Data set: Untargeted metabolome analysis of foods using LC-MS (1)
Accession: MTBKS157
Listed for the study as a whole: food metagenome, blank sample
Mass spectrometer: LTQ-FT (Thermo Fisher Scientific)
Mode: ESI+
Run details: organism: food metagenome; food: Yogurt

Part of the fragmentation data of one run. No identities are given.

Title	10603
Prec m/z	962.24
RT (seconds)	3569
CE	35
质荷比 | 相对强度
916.653 | 100
882.366 | 26
712.679 | 25
922.416 | 20
925.267 | 16
878.536 | 12
488.294 | 10
355.351 | 10
917.628 | 6
END

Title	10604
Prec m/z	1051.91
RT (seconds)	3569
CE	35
质荷比 | 相对强度
971.074 | 100
893.634 | 13
742.475 | 9
859.677 | 6
END

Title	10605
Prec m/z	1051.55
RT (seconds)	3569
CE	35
质荷比 | 相对强度
1012.312 | 100
343.406 | 30
919.523 | 28
448.521 | 7
1015.759 | 7
END

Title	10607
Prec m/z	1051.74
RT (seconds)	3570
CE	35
质荷比 | 相对强度
963.906 | 100
835.152 | 70
666.617 | 12
END

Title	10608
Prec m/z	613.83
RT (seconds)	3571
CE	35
质荷比 | 相对强度
508.480 | 100
596.239 | 76
595.293 | 66
447.039 | 62
341.071 | 61
441.373 | 45
492.444 | 34
509.354 | 33
530.705 | 30
331.222 | 30
388.151 | 30
499.231 | 28
567.349 | 26
238.155 | 25
576.889 | 19
277.126 | 17
467.145 | 16
540.968 | 14
262.996 | 14
398.998 | 14
578.970 | 14
539.655 | 12
412.939 | 12
555.325 | 12
END

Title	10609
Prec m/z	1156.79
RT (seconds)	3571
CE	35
质荷比 | 相对强度
890.521 | 100
1062.531 | 44
1024.007 | 37
974.770 | 34
959.163 | 29
840.816 | 19
1133.098 | 15
1113.781 | 10
END

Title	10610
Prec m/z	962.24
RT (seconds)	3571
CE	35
质荷比 | 相对强度
849.154 | 100
921.316 | 50
906.410 | 14
END

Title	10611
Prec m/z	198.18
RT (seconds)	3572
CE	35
质荷比 | 相对强度
96.997 | 100
107.037 | 91
94.976 | 82
82.962 | 82
180.049 | 70
92.968 | 61
114.083 | 58
128.150 | 39
68.903 | 37
80.979 | 32
99.980 | 32
120.967 | 31
162.863 | 31
135.129 | 30
111.115 | 29
141.985 | 28
138.063 | 26
181.118 | 24
156.967 | 22
124.122 | 21
85.989 | 19
166.078 | 18
125.051 | 15
78.899 | 14
139.046 | 12
151.890 | 12
84.972 | 10
120.010 | 10
72.011 | 10
109.055 | 6
97.880 | 5
172.136 | 5
99.044 | 4
118.957 | 3
END

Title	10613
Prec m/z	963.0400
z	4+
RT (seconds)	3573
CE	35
质荷比 | 相对强度
1983.266 | 100
1999.212 | 28
1207.526 | 25
934.332 | 22
1993.121 | 17
1994.177 | 16
1997.120 | 16
1943.522 | 14
1970.258 | 13
919.300 | 13
1036.753 | 12
1944.393 | 12
1137.193 | 12
1986.185 | 11
1922.985 | 10
1938.125 | 10
905.763 | 8
1928.388 | 8
1842.435 | 8
1991.071 | 8
1803.788 | 7
1898.282 | 7
1151.627 | 7
900.804 | 7
1350.311 | 6
1984.479 | 6
1293.517 | 6
1961.072 | 6
1978.464 | 6
1987.529 | 5
1049.020 | 5
1037.520 | 5
1970.868 | 5
1941.975 | 5
1208.469 | 4
919.990 | 4
END

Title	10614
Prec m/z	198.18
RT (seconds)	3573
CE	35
质荷比 | 相对强度
97.095 | 100
83.008 | 80
121.037 | 66
113.853 | 53
180.216 | 49
100.033 | 42
106.899 | 42
93.045 | 41
95.034 | 35
124.971 | 34
80.920 | 32
162.988 | 31
128.056 | 29
142.062 | 28
110.939 | 26
69.046 | 25
86.035 | 24
79.021 | 23
157.084 | 21
84.902 | 18
134.975 | 16
104.943 | 11
169.900 | 7
82.058 | 7
71.908 | 6
97.977 | 6
124.049 | 5
109.113 | 4
135.989 | 4
139.077 | 4
83.935 | 2
147.118 | 2
END

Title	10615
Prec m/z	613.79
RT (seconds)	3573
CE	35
质荷比 | 相对强度
564.406 | 100
595.435 | 33
577.892 | 32
294.964 | 26
533.298 | 26
499.053 | 20
465.076 | 17
314.889 | 12
568.488 | 12
281.281 | 11
432.826 | 10
581.385 | 8
339.078 | 8
509.283 | 7
586.460 | 6
525.393 | 5
330.146 | 4
353.316 | 4
END

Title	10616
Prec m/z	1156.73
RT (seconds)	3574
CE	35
质荷比 | 相对强度
1123.286 | 100
987.567 | 69
1075.476 | 67
1122.479 | 65
1076.394 | 64
778.041 | 59
1138.395 | 57
1120.738 | 43
827.610 | 39
350.378 | 31
END

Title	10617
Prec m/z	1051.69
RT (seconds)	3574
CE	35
质荷比 | 相对强度
1006.084 | 100
1029.967 | 59
END

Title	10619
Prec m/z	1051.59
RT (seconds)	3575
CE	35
质荷比 | 相对强度
1036.273 | 100
901.908 | 50
996.361 | 43
814.294 | 28
875.393 | 16
957.888 | 15
END

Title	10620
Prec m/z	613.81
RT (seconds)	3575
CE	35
质荷比 | 相对强度
567.070 | 100
577.375 | 39
591.267 | 38
568.196 | 36
307.332 | 25
492.408 | 22
554.160 | 17
506.682 | 17
327.273 | 14
396.720 | 14
509.436 | 11
259.192 | 9
END

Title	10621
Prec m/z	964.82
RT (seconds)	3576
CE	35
质荷比 | 相对强度
798.237 | 100
849.293 | 82
921.769 | 72
830.429 | 55
924.037 | 53
901.526 | 48
946.147 | 41
956.515 | 38
864.021 | 37
837.594 | 30
842.261 | 30
804.448 | 25
444.941 | 22
928.654 | 20
712.140 | 17
912.073 | 17
862.997 | 16
943.622 | 15
855.956 | 13
633.425 | 11
946.970 | 11
324.351 | 10
697.016 | 9
713.841 | 7
858.346 | 7
END

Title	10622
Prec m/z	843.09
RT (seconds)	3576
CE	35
质荷比 | 相对强度
821.433 | 100
806.808 | 50
831.124 | 49
803.568 | 36
581.300 | 27
540.518 | 26
655.081 | 20
825.626 | 20
823.932 | 13
824.943 | 13
462.403 | 12
809.111 | 11
END

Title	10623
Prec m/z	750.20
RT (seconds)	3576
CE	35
质荷比 | 相对强度
725.255 | 100
489.143 | 53
667.331 | 46
683.461 | 40
567.607 | 39
562.226 | 36
499.186 | 34
714.168 | 31
703.738 | 30
731.357 | 25
731.967 | 15
662.066 | 12
705.418 | 9
718.651 | 8
END

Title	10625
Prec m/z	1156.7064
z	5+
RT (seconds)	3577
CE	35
质荷比 | 相对强度
1982.102 | 100
1983.027 | 78
1935.693 | 56
1998.466 | 44
1951.605 | 34
1971.444 | 28
1988.311 | 25
1953.900 | 21
1985.216 | 21
1978.440 | 17
1907.328 | 16
1999.741 | 15
1937.017 | 15
1986.993 | 15
1992.344 | 14
1996.812 | 14
1976.622 | 14
1288.483 | 13
1296.684 | 11
1919.298 | 11
1975.943 | 11
1965.222 | 10
1897.625 | 10
1918.134 | 10
1980.234 | 9
1990.123 | 9
1973.415 | 9
1962.415 | 9
1608.817 | 7
1292.910 | 7
1903.570 | 6
1929.983 | 6
1984.086 | 5
1099.190 | 5
1799.268 | 5
1841.302 | 5
END

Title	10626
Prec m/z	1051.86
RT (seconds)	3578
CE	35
质荷比 | 相对强度
1034.883 | 100
956.653 | 59
597.382 | 50
1004.845 | 44
1044.506 | 32
1049.801 | 26
992.137 | 13
352.677 | 12
END

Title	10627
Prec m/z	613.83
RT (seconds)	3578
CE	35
质荷比 | 相对强度
598.997 | 100
553.180 | 94
515.258 | 84
483.317 | 46
373.413 | 43
555.113 | 36
508.609 | 35
509.313 | 34
492.347 | 26
464.200 | 26
204.926 | 22
301.051 | 17
413.862 | 17
572.423 | 13
596.360 | 13
569.010 | 12
391.849 | 11
474.941 | 11
512.960 | 11
313.375 | 10
503.960 | 10
END

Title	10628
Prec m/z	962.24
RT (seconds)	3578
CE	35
质荷比 | 相对强度
940.050 | 100
921.145 | 86
943.840 | 64
856.203 | 48
409.202 | 27
562.378 | 17
919.825 | 13
END

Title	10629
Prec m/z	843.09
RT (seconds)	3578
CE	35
质荷比 | 相对强度
801.266 | 100
666.523 | 66
815.717 | 58
825.822 | 48
797.421 | 28
721.173 | 24
824.378 | 20
END

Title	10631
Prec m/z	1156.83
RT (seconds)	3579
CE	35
质荷比 | 相对强度
1066.763 | 100
END

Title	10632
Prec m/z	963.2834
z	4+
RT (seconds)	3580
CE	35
质荷比 | 相对强度
1995.371 | 100
1937.734 | 85
1957.181 | 80
1998.364 | 62
1984.181 | 55
1915.657 | 30
1982.331 | 20
1989.073 | 20
1963.955 | 18
1948.718 | 16
1207.460 | 14
1927.702 | 13
985.141 | 12
1999.294 | 12
1028.753 | 11
1996.496 | 11
1942.592 | 10
1137.388 | 8
1999.999 | 7
1881.398 | 7
1970.483 | 6
1871.977 | 6
1986.618 | 6
1903.370 | 5
929.407 | 5
1981.268 | 5
1851.607 | 5
1868.566 | 5
894.410 | 4
1200.924 | 4
1929.527 | 4
1772.836 | 4
1932.718 | 4
1036.817 | 4
1235.432 | 4
1139.498 | 3
END

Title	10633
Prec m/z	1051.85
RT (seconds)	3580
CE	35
质荷比 | 相对强度
1011.145 | 100
1013.769 | 74
413.436 | 19
897.432 | 14
END

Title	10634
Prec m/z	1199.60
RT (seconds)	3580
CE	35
质荷比 | 相对强度
1034.499 | 100
735.570 | 96
491.333 | 40
638.320 | 39
602.748 | 38
1175.691 | 24
562.588 | 19
709.417 | 18
488.988 | 18
806.367 | 17
935.472 | 14
1006.534 | 14
570.359 | 14
428.016 | 14
1182.389 | 14
788.333 | 10
1181.396 | 9
790.468 | 9
681.300 | 8
349.019 | 8
1063.251 | 6
397.400 | 6
673.463 | 5
342.146 | 5
610.378 | 4
471.361 | 4
717.561 | 4
425.203 | 4
1028.377 | 4
641.807 | 3
905.398 | 3
699.500 | 2
END

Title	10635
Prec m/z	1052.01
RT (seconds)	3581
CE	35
质荷比 | 相对强度
994.294 | 100
951.174 | 29
988.182 | 23
536.553 | 16
735.672 | 13
1016.401 | 10
END

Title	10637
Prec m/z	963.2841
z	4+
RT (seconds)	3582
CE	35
质荷比 | 相对强度
1958.599 | 100
1937.690 | 98
1966.064 | 84
1983.516 | 84
1944.761 | 72
1993.986 | 71
1967.632 | 56
1137.213 | 52
1947.810 | 48
900.511 | 41
1973.223 | 40
1927.399 | 36
1952.617 | 35
1997.646 | 35
1949.211 | 34
1961.684 | 32
1990.592 | 32
1942.036 | 31
1980.448 | 30
1945.638 | 29
1959.260 | 28
933.866 | 26
1195.465 | 24
1995.947 | 23
1991.250 | 23
1036.911 | 22
1896.163 | 21
1993.367 | 20
1094.699 | 20
1378.422 | 19
919.214 | 18
1955.332 | 17
1207.158 | 16
1956.230 | 16
1130.643 | 16
1951.755 | 16
END

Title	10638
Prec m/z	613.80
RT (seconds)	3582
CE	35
质荷比 | 相对强度
579.877 | 100
595.311 | 63
596.178 | 45
534.384 | 37
449.064 | 29
214.873 | 28
577.501 | 28
567.840 | 22
584.239 | 19
516.153 | 16
525.232 | 16
283.235 | 14
526.238 | 14
390.853 | 13
451.205 | 13
605.188 | 11
321.038 | 11
308.841 | 9
551.218 | 8
433.180 | 8
398.187 | 7
578.257 | 7
446.818 | 7
369.133 | 5
END
